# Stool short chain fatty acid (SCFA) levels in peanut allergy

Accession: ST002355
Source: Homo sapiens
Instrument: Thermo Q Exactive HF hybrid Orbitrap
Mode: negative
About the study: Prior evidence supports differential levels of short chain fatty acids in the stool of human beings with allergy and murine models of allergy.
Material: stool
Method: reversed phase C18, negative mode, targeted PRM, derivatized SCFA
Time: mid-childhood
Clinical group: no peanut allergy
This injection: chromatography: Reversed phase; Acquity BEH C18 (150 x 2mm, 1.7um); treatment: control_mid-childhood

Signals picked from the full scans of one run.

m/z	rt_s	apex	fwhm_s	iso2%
421.013	541	5.8e3	4	-
443.017	542	7.1e3	4	-
382.999	542	6.9e3	4	-
429.001	542	6.4e3	3	-
207.878	542	6.3e3	4	-
418.997	542	5.6e3	3	-
337.187	542	1.1e4	4	-
164.996	542	6.7e3	15	-
184.895	542	7.1e3	8	-
347.244	542	3.0e4	3	-
495.029	542	8.0e3	5	-
477.039	542	7.8e3	2	-
282.978	542	5.8e3	2	-
245.005	543	1.1e4	28	-
222.911	543	5.7e3	4	-
321.038	543	1.2e4	28	-
333.038	543	1.1e4	40	-
311.017	543	9.0e3	56	-
286.976	543	7.3e3	8	-
299.032	543	6.8e3	2	-
252.994	543	6.4e3	3	-
249.019	543	7.7e3	8	-
425.026	543	7.3e3	8	-
158.892	544	7.8e3	2	-
333.055	544	7.8e3	6	-
442.149	544	1.4e4	3	-
171.066	544	1.0e4	34	-
401.122	544	9.0e3	2	-
183.007	544	7.1e3	4	-
207.984	544	6.2e3	6	-
470.144	544	2.0e4	2	-
345.038	544	1.0e4	43	-
166.907	545	9.1e3	4	-
184.008	545	8.1e3	2	-
327.992	545	7.9e3	11	-
443.017	545	6.3e3	3	-
396.995	545	6.2e3	2	-
447.028	545	5.9e3	3	-
317.831	545	5.8e3	6	-
150.946	545	6.3e3	4	-
240.990	545	1.5e4	54	-
379.040	545	9.2e3	15	-
275.906	545	7.1e3	11	-
226.918	545	6.4e3	3	-
201.113	545	5.8e3	4	-
291.166	546	9.4e3	4	-
329.043	546	8.4e3	41	-
249.964	546	8.1e3	2	-
195.007	546	7.8e3	3	-
161.893	546	6.4e3	6	-
277.031	546	6.4e3	2	-
296.891	546	1.0e4	57	-
342.052	546	7.5e3	3	-
342.825	546	6.8e3	4	-
308.157	546	2.1e4	3	-
267.026	546	9.6e3	57	-
375.029	546	9.1e3	11	-
287.013	546	7.2e3	2	-
283.135	546	1.4e4	3	-
186.888	546	6.8e3	2	-
243.148	547	9.7e3	3	-
176.951	547	8.3e3	6	-
181.009	547	6.4e3	6	-
227.012	547	6.4e3	3	-
307.875	547	6.1e3	2	-
253.108	547	2.5e4	9	-
302.899	547	1.0e4	57	-
406.235	547	9.0e3	2	-
367.040	547	7.2e3	10	-
333.899	547	7.2e3	2	-
235.004	547	6.8e3	3	-
202.993	547	1.4e4	13	-
185.006	547	7.2e3	4	-
235.991	548	2.1e4	8	-
259.021	548	8.3e3	2	-
318.982	548	8.1e3	11	-
324.176	548	6.9e3	2	-
343.003	548	6.6e3	3	-
443.096	548	2.8e4	3	-
235.860	548	1.1e4	2	-
451.115	548	9.5e3	3	-
283.947	548	6.8e3	1	-
415.138	549	3.3e4	3	-
347.014	549	8.6e3	8	-
365.004	549	8.4e3	4	-
259.934	549	8.3e3	2	-
251.822	549	6.0e3	3	-
315.834	549	1.1e4	58	-
310.002	549	8.9e3	5	-
346.998	549	8.8e3	55	-
308.917	549	8.1e3	3	-
335.054	549	7.5e3	4	-
232.945	549	7.3e3	3	-
247.924	549	7.1e3	2	-
160.935	549	1.6e4	59	-
321.157	549	8.8e3	2	-
408.225	549	8.1e3	2	-
235.862	549	2.0e4	5	-
334.993	549	1.7e4	2	-
251.051	549	1.2e4	26	-
